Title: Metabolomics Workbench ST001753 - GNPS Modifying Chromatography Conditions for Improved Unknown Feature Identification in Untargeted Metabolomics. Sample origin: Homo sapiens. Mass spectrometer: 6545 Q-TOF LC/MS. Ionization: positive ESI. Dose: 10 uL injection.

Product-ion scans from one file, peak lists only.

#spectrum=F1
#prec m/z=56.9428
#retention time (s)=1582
M/Z  relative abundance
57.0529  0.02
57.0344  0.01
56.9648  0.14
56.9425  0.24
56.0497  0.10
55.9347  1.00

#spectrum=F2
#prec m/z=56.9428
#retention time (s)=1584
M/Z  relative abundance
56.9424  1.00
54.9375  0.04

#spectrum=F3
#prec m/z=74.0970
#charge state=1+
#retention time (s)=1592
M/Z  relative abundance
74.0966  0.31
56.9348  0.53
55.9342  0.05
49.9866  0.09
46.0664  0.62
44.1465  0.04
44.0506  1.00

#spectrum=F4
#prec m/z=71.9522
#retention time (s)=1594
M/Z  relative abundance
71.9518  1.00
57.0580  0.16
56.0504  0.05
55.9561  0.04
55.9343  0.08
55.0536  0.09
44.0496  0.45
43.9528  0.05
43.0172  0.05
42.0349  0.11

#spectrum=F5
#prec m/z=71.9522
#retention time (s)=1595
M/Z  relative abundance
71.9517  1.00
57.0564  0.17
56.0483  0.13
55.9555  0.10
55.9346  0.26
55.0540  0.18
44.0497  0.39
44.0125  0.04
42.0358  0.21
40.2394  0.02

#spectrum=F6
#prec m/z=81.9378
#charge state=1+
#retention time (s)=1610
M/Z  relative abundance
79.0549  0.15
54.0692  0.04
54.0418  1.00
53.0401  0.74
42.0430  0.25

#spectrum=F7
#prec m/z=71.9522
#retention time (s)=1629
M/Z  relative abundance
71.9514  1.00
57.0584  0.19
56.9348  0.03
56.1769  0.01
56.0494  0.11
55.9566  0.09
55.9349  0.22
55.0541  0.08
44.0507  0.04
42.0343  0.16
41.0401  0.05
40.0142  0.02

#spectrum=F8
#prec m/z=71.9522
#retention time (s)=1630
M/Z  relative abundance
71.9520  1.00
57.0580  0.08
56.0493  0.08
55.9573  0.03
55.9347  0.09
55.0547  0.10
44.0504  0.47
43.9534  0.04
43.0545  0.03
42.0340  0.11
40.1708  0.03

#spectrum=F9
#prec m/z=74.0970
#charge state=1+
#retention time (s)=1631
M/Z  relative abundance
74.0973  0.07
56.9351  0.35
49.9888  0.06
46.0660  1.00
45.9988  0.04
44.0498  0.26
42.0345  0.13

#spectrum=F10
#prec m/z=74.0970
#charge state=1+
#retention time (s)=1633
M/Z  relative abundance
74.0980  0.07
56.9346  0.29
55.9443  0.06
55.9341  0.09
46.5088  0.16
46.0654  1.00
44.0498  0.09
43.0177  0.07
42.0348  0.18

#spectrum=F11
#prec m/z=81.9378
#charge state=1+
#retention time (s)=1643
M/Z  relative abundance
53.0389  1.00
41.0396  0.33
40.9880  0.48

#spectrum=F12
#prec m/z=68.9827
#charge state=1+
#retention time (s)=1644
M/Z  relative abundance
65.9663  1.00
51.0227  0.24
41.0024  0.27
